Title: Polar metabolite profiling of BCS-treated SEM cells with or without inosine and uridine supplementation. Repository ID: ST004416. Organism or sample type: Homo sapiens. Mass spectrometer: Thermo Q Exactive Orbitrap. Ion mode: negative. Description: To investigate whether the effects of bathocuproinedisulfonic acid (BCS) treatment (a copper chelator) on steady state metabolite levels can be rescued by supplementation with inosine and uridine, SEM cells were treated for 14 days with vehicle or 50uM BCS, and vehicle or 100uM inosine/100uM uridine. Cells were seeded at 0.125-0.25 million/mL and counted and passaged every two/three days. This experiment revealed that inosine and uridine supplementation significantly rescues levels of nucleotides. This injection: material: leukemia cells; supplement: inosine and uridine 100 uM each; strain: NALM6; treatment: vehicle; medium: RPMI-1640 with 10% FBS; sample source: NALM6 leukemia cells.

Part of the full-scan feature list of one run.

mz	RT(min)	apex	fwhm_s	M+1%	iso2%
257.954	3.14	2.0e6	8	-	-
151.982	3.16	4.4e6	10	-	-
492.932	3.16	2.1e6	28	-	-
139.991	3.18	1.6e7	9	-	-
228.951	3.18	1.3e7	41	-	-
136.005	3.18	2.2e6	33	-	-
153.989	3.18	2.1e6	9	-	-
110.992	3.19	3.7e7	16	-	-
230.947	3.19	2.0e6	18	-	-
257.866	3.23	3.1e6	11	-	-
394.748	3.23	2.3e6	13	-	-
106.997	3.25	3.4e6	11	-	-
410.960	3.27	4.2e6	26	26	-
395.007	3.27	2.1e6	18	-	-
257.951	3.27	1.9e6	13	-	-
138.981	3.29	2.1e6	16	-	-
122.993	3.31	4.2e7	7	-	-
258.094	3.31	5.2e6	18	-	-
395.178	3.31	2.9e6	22	-	-
153.989	3.31	2.1e6	13	-	-
106.997	3.33	3.5e6	5	-	-
124.995	3.37	1.1e7	110	-	-
87.996	3.37	3.5e6	17	-	-
258.998	3.37	2.4e6	10	-	-
82.996	3.39	3.3e6	98	-	-
153.994	3.42	1.2e7	28	-	-
106.997	3.42	4.0e6	6	-	-
129.021	3.46	4.9e6	14	-	-
257.870	3.50	6.0e6	23	-	-
229.959	3.50	5.8e6	109	-	-
258.087	3.50	4.0e6	22	-	-
424.992	3.52	2.8e6	10	-	-
107.992	3.54	8.8e6	43	-	-
122.992	3.56	5.8e7	7	-	-
202.988	3.56	3.3e6	89	-	-
134.008	3.58	3.7e6	94	-	-
151.982	3.60	7.4e6	29	-	-
87.996	3.60	5.0e6	17	-	-
123.987	3.60	3.5e6	36	-	-
176.985	3.60	2.0e6	52	-	-
122.993	3.62	5.1e7	8	-	-
110.992	3.62	5.1e7	26	-	-
395.180	3.62	4.0e6	9	-	-
153.994	3.63	1.2e7	7	-	-
261.989	3.63	2.4e6	14	-	-
87.885	3.65	1.8e7	32	-	-
257.955	3.65	4.2e6	6	-	-
258.012	3.65	2.7e6	9	-	-
88.106	3.65	2.2e6	37	-	-
110.992	3.67	5.1e7	3	-	-
258.096	3.67	4.5e6	15	-	-
168.047	3.67	2.7e6	25	-	-
257.868	3.69	6.0e6	9	-	-
153.990	3.69	2.5e6	13	-	-
261.980	3.71	3.0e7	99	-	-
231.983	3.71	2.7e7	103	-	-
200.018	3.71	2.7e7	97	-	-
106.997	3.71	4.7e6	9	-	-
258.008	3.71	4.1e6	13	-	-
395.015	3.71	3.4e6	9	-	-
184.023	3.71	2.8e6	54	-	-
350.975	3.73	1.7e8	105	-	-
110.992	3.75	5.4e7	15	-	-
243.985	3.75	2.3e6	31	-	-
197.978	3.77	3.1e6	30	-	-
213.992	3.79	2.0e7	98	-	-
170.996	3.79	9.5e6	102	-	-
257.959	3.79	5.8e6	77	-	-
154.997	3.79	3.4e6	31	-	-
138.982	3.79	2.8e6	38	-	-
812.922	3.81	3.5e6	51	-	-
278.983	3.81	2.2e6	15	-	-
258.024	3.81	1.9e6	7	-	-
121.000	3.83	2.1e6	101	-	-
201.993	3.85	5.9e6	89	-	-
106.997	3.85	5.5e6	10	-	-
307.004	3.85	3.5e6	10	-	-
257.955	3.85	3.5e6	7	-	-
244.974	3.86	1.1e7	90	-	-
305.970	3.86	5.6e6	87	-	-
175.983	3.86	3.2e6	64	-	-
168.047	3.86	2.9e6	36	-	-
153.994	3.88	1.4e7	26	-	-
94.996	3.88	5.3e6	45	-	-
123.996	3.88	4.7e6	108	-	-
395.168	3.88	3.4e6	14	-	-
214.996	3.88	3.2e6	97	-	-
257.970	3.90	2.0e7	98	-	-
245.982	3.90	1.1e7	93	18	-
154.986	3.90	1.1e7	105	-	-
258.092	3.90	8.3e6	100	-	-
258.096	3.92	5.9e6	6	-	-
395.181	3.92	3.4e6	9	-	-
258.999	3.92	3.0e6	30	-	-
173.008	3.92	2.4e6	89	-	-
232.974	3.94	2.8e7	97	-	-
151.982	3.94	1.0e7	48	-	-
155.977	3.94	2.0e6	10	-	-
178.988	3.94	1.9e6	29	-	-
152.990	3.96	2.2e8	111	-	-
87.885	3.96	2.3e7	18	-	-
87.997	3.96	7.1e6	26	-	-
88.106	3.96	2.9e6	44	-	-
260.969	3.96	2.5e6	33	-	-
170.992	3.96	2.0e6	14	-	-
226.009	3.98	5.8e6	68	-	-
175.011	3.98	5.6e6	89	-	-
228.997	3.98	3.0e6	55	-	-
154.997	3.98	2.7e6	13	-	-
169.993	4.00	1.4e8	105	-	-
110.992	4.00	4.9e7	7	11	-
242.982	4.00	1.9e7	105	-	-
228.979	4.00	6.1e6	90	-	-
174.003	4.00	3.9e6	21	-	-
260.987	4.02	3.0e7	101	10	-
257.995	4.02	2.4e7	103	-	-
140.983	4.02	2.1e7	103	-	-
205.987	4.02	2.0e7	98	14	-
228.013	4.02	1.6e7	99	-	-
274.980	4.02	1.1e7	84	-	-
193.008	4.02	1.1e7	95	-	-
258.000	4.02	9.1e6	91	-	-
275.972	4.02	8.4e6	47	-	-
201.002	4.02	5.2e6	28	-	-
106.997	4.02	5.2e6	8	-	-
138.993	4.02	3.3e6	13	-	-
153.990	4.02	3.2e6	14	-	-
353.974	4.02	3.1e6	9	-	-
229.999	4.02	2.2e6	24	-	-
172.024	4.04	1.1e7	95	-	-
277.975	4.04	7.3e6	98	-	-
94.996	4.04	4.9e6	22	-	-
139.024	4.04	2.8e6	61	-	-
232.993	4.06	4.2e6	74	-	-
152.985	4.06	3.1e6	39	-	-
168.985	4.08	1.0e7	106	-	-
135.987	4.08	7.7e6	106	-	-
256.974	4.08	6.7e6	74	-	-
262.988	4.08	5.6e6	8	-	-
278.983	4.08	3.2e6	33	-	-
277.995	4.09	4.8e6	41	-	-
234.970	4.09	3.6e6	64	-	-
395.007	4.09	3.6e6	31	-	-
235.978	4.09	2.8e6	68	-	-
154.997	4.09	2.7e6	30	-	-
229.016	4.09	2.1e6	63	-	-
204.979	4.11	8.2e6	98	-	-
154.964	4.11	5.5e6	6	-	-
258.004	4.11	5.1e6	103	-	-
394.915	4.11	3.6e6	21	-	-
198.986	4.11	2.3e6	26	-	-
174.985	4.13	2.3e7	95	-	-
257.993	4.13	2.0e7	92	-	-
230.982	4.13	8.6e6	92	-	-
197.481	4.13	4.4e6	6	-	-
139.987	4.13	4.2e6	85	-	-
201.022	4.13	4.1e6	26	-	-
259.984	4.15	3.3e8	105	-	-
229.987	4.15	2.8e8	105	13	11
273.976	4.15	6.5e7	102	-	-
260.980	4.15	3.9e7	101	-	-
138.021	4.15	2.6e7	100	-	-
153.994	4.15	1.4e7	5	-	-
198.991	4.15	1.3e7	99	-	-
203.995	4.15	9.5e6	90	-	-
106.997	4.15	5.3e6	8	-	-
258.008	4.15	4.6e6	12	-	-
234.985	4.15	3.6e6	29	-	-
305.978	4.15	2.4e6	12	-	-
257.967	4.17	2.3e7	102	-	-
212.985	4.17	4.5e6	23	-	-
88.106	4.17	3.6e6	48	-	-
138.982	4.17	3.0e6	28	-	-
215.988	4.17	2.5e6	38	-	-
170.993	4.17	1.9e6	23	-	-
87.885	4.19	3.0e7	9	-	-
155.001	4.19	2.1e7	92	-	-
87.884	4.19	1.0e7	33	-	-
124.000	4.19	7.8e6	77	-	-
301.011	4.19	7.1e6	97	-	-
205.975	4.19	3.0e6	67	-	-
233.982	4.21	1.9e7	93	-	-
394.999	4.21	7.8e6	86	-	-
261.974	4.21	5.7e6	67	-	-
394.751	4.21	5.3e6	45	-	-
112.988	4.21	3.4e6	66	-	-
257.981	4.23	3.2e9	105	14	9
197.987	4.23	1.5e8	108	-	-
275.979	4.23	6.4e7	107	-	-
303.974	4.23	5.2e7	103	-	-
199.011	4.23	1.9e7	99	-	-
153.994	4.23	1.4e7	8	-	-
259.970	4.23	4.6e6	90	-	-
321.985	4.23	4.5e6	36	-	-
394.761	4.23	4.4e6	18	-	-
232.986	4.23	4.2e6	45	-	-
141.986	4.23	2.7e6	15	-	-
228.008	4.23	2.2e6	79	-	-
138.987	4.25	4.4e8	105	7	-
122.992	4.25	6.0e7	44	-	-
164.019	4.25	2.5e6	80	-	-
107.992	4.27	7.4e6	60	-	-
261.996	4.27	5.7e6	61	-	-
395.015	4.27	3.2e6	16	-	-
129.021	4.27	2.5e6	28	-	-
176.985	4.27	1.9e6	9	-	-
304.978	4.31	8.1e6	91	-	-
262.983	4.31	3.5e6	22	-	-
258.025	4.31	2.7e6	16	-	-
138.970	4.31	2.4e6	71	-	-
87.885	4.32	2.6e7	6	-	-
257.963	4.32	8.5e6	102	-	-
189.993	4.32	3.3e6	60	-	-
273.969	4.32	2.1e6	8	-	-
196.980	4.34	3.0e7	102	-	-
171.989	4.34	7.7e6	97	-	-
94.996	4.34	5.5e6	8	-	-
175.487	4.34	5.0e6	24	-	-
233.977	4.34	2.0e6	87	-	-
260.992	4.36	3.4e7	87	-	-
394.986	4.36	1.4e7	91	-	-
167.989	4.36	2.5e6	59	-	-
153.998	4.38	2.9e8	92	-	-
276.988	4.38	2.8e7	74	-	-
215.995	4.38	7.1e6	94	-	-
171.016	4.38	5.6e6	93	-	-
124.988	4.38	4.0e6	76	-	-
307.003	4.38	3.8e6	35	-	-
395.172	4.40	5.9e6	51	-	-
188.985	4.40	3.2e6	68	-	-
394.758	4.42	5.9e6	30	-	-
106.997	4.42	5.1e6	8	-	-
154.998	4.42	3.6e6	26	-	-
152.986	4.44	2.7e6	39	-	-
198.987	4.44	2.0e6	9	-	-
199.983	4.46	9.0e6	98	-	-
398.956	4.46	6.5e6	52	-	-
197.978	4.46	4.1e6	39	-	-
352.981	4.46	3.5e6	84	-	-
198.003	4.48	4.0e6	60	-	-
207.983	4.48	2.6e6	74	-	-
151.982	4.50	9.4e6	21	-	-
258.096	4.50	5.5e6	23	-	-
212.018	4.50	2.9e6	61	-	-
229.975	4.50	2.0e6	10	-	-
259.963	4.50	2.0e6	28	-	-
394.992	4.52	1.8e7	103	-	-
162.003	4.52	5.9e6	78	-	-
261.990	4.52	2.7e6	13	-	-
140.991	4.52	2.4e6	35	-	-
155.994	4.54	1.5e7	87	-	-
87.997	4.54	1.1e7	39	-	-
394.938	4.55	2.1e7	98	-	-
153.994	4.55	1.3e7	9	-	-
200.014	4.55	2.7e6	20	-	-
176.018	4.55	1.9e6	5	-	-
98.743	4.57	6.1e6	98	-	-
152.986	4.57	3.5e6	23	-	-
227.005	4.59	1.8e7	103	-	-
185.970	4.59	5.5e6	97	-	-
94.996	4.59	4.7e6	10	-	-
214.988	4.59	4.2e6	17	-	-
164.990	4.59	3.1e6	71	-	-
189.980	4.59	2.6e6	45	-	-
394.965	4.61	3.0e9	100	16	9
790.941	4.61	7.1e8	60	36	24
110.992	4.61	4.8e7	14	-	-
87.885	4.61	3.4e7	21	-	-
395.179	4.61	5.6e6	33	-	-
795.939	4.61	5.5e6	41	-	-
153.990	4.61	4.0e6	5	-	-
277.990	4.61	2.9e6	21	-	-
306.985	4.63	5.9e8	99	13	9
177.980	4.63	4.2e6	20	-	-
243.985	4.63	3.2e6	11	-	-
395.941	4.63	2.7e6	11	-	-
139.991	4.65	2.5e7	30	-	-
153.994	4.65	1.3e7	8	-	-
216.979	4.65	8.4e6	98	-	-
226.009	4.65	5.4e6	30	-	-
394.923	4.65	3.9e6	83	-	-
168.047	4.65	2.6e6	22	-	-
88.108	4.65	2.1e6	21	-	-
257.874	4.67	6.7e6	55	-	-
225.997	4.67	4.4e6	9	-	-
261.974	4.67	3.9e6	17	-	-
217.987	4.69	1.1e7	98	-	-
257.866	4.69	3.1e6	10	-	-
215.988	4.69	2.2e6	22	-	-
198.987	4.69	2.2e6	10	-	-
397.963	4.71	4.1e7	99	16	-
351.979	4.71	2.4e7	106	-	-
794.938	4.71	1.9e7	59	-	-
352.971	4.71	1.6e7	97	-	-
309.984	4.71	7.2e6	70	-	-
791.017	4.71	4.8e6	61	-	-
88.107	4.71	4.3e6	23	-	-
394.916	4.71	3.9e6	8	-	-
152.986	4.71	3.7e6	9	-	-
308.990	4.73	7.5e6	87	-	-
257.955	4.73	5.4e6	7	-	-
94.996	4.73	4.9e6	10	-	-
584.977	4.73	3.3e6	9	-	-
138.981	4.73	2.5e6	18	-	-
229.016	4.73	2.1e6	10	-	-
382.965	4.75	2.2e6	5	-	-
198.015	4.75	2.0e6	6	-	-
164.019	4.75	2.0e6	7	-	-
153.994	4.77	1.1e7	14	-	-
89.024	4.78	2.3e7	12	-	-
130.089	4.80	4.0e6	18	-	-
594.978	4.86	4.2e6	52	-	-
154.964	4.86	3.6e6	6	-	-
147.031	4.86	2.4e6	15	-	-
258.089	4.90	3.2e6	10	-	-
89.024	4.94	2.0e7	6	-	-
110.992	4.96	2.3e7	8	-	-
154.964	5.01	3.8e6	15	-	-
181.993	5.11	3.0e6	46	-	-
140.983	5.13	8.2e6	20	8	-
153.994	5.15	5.3e6	38	-	-
124.995	5.19	3.4e6	28	-	-
154.964	5.19	3.0e6	22	-	-
258.096	5.19	2.2e6	21	-	-
428.933	5.21	1.9e6	23	-	-
87.885	5.23	1.1e7	8	-	-
427.940	5.25	2.0e6	35	-	-
89.024	5.26	2.6e7	17	-	-
394.755	5.26	2.7e6	22	-	-
416.947	5.28	2.0e6	86	-	-
139.991	5.30	7.0e6	13	-	-
394.762	5.30	2.0e6	9	-	-
395.168	5.38	2.0e6	12	-	-
177.041	5.44	3.3e6	21	-	-
395.179	5.46	2.3e6	5	-	-
143.000	5.50	5.0e6	6	-	-
129.021	5.55	1.7e7	9	8	-
154.986	5.57	2.7e6	20	-	-
395.173	5.57	2.3e6	6	-	-
89.024	5.59	3.3e7	33	-	-
99.009	5.61	8.8e6	13	7	-
153.994	5.63	3.3e6	21	-	-
143.000	5.65	1.2e7	9	-	-
110.992	5.65	1.1e7	15	-	-
145.015	5.65	3.0e6	23	-	-
85.029	5.65	2.7e6	30	-	-
102.020	5.65	2.5e6	24	-	-
87.885	5.67	9.7e6	21	-	-
111.010	5.67	6.8e6	29	8	-
139.991	5.67	5.3e6	20	-	-
233.031	5.69	8.2e6	38	11	-
129.021	5.71	1.9e7	10	-	-
143.000	5.71	1.2e7	15	-	-
147.031	5.73	3.4e6	46	-	-
129.021	5.76	1.6e7	7	-	-
99.009	5.80	7.9e6	17	-	-
112.990	5.80	7.8e6	31	-	-
122.992	5.86	5.0e6	15	-	-
758.969	5.96	2.0e6	28	41	-
289.037	5.98	7.9e6	16	10	-
114.057	5.98	7.7e6	20	6	-
409.043	5.98	5.9e6	14	16	-
408.047	5.98	1.9e6	9	-	-
288.041	5.98	1.9e6	17	-	-
128.037	5.99	5.1e6	16	-	-
362.993	5.99	3.7e6	32	19	-
275.013	5.99	2.9e6	32	-	-
143.000	6.03	5.5e6	15	-	-
89.024	6.13	1.8e7	15	-	-
812.923	6.13	3.5e6	95	-	-
75.009	6.19	7.4e6	3	-	-
128.037	6.21	2.0e7	15	5	-
275.041	6.21	5.2e6	12	14	-
159.012	6.21	2.9e6	6	-	-
172.026	6.21	2.4e6	12	-	-
173.010	6.23	1.7e7	14	6	1
364.991	6.23	8.5e6	12	14	9
586.992	6.23	6.2e6	28	24	10
275.022	6.23	3.5e6	10	9	-
119.036	6.23	2.0e6	13	-	-
231.051	6.26	1.9e6	13	10	17
115.005	6.28	2.4e6	13	-	-
146.047	6.30	3.8e6	13	-	-
189.022	6.30	2.2e6	8	-	-
303.036	6.32	3.0e6	25	-	-
461.074	6.34	4.9e6	21	20	6
259.046	6.34	2.0e6	24	-	-
191.021	6.36	6.3e7	18	6	2
261.061	6.36	4.5e7	22	12	2
391.033	6.36	2.7e7	16	14	3
383.047	6.36	1.9e7	14	14	4
171.031	6.36	8.7e6	23	7	-
390.037	6.36	7.3e6	16	-	-
99.009	6.36	4.3e6	36	-	-
190.095	6.36	2.5e6	15	-	-
180.068	6.36	2.3e6	14	12	-
129.021	6.38	3.9e7	22	6	1
105.020	6.38	2.3e7	13	3	1
305.032	6.38	1.2e7	15	10	2
219.032	6.38	4.3e6	12	8	-
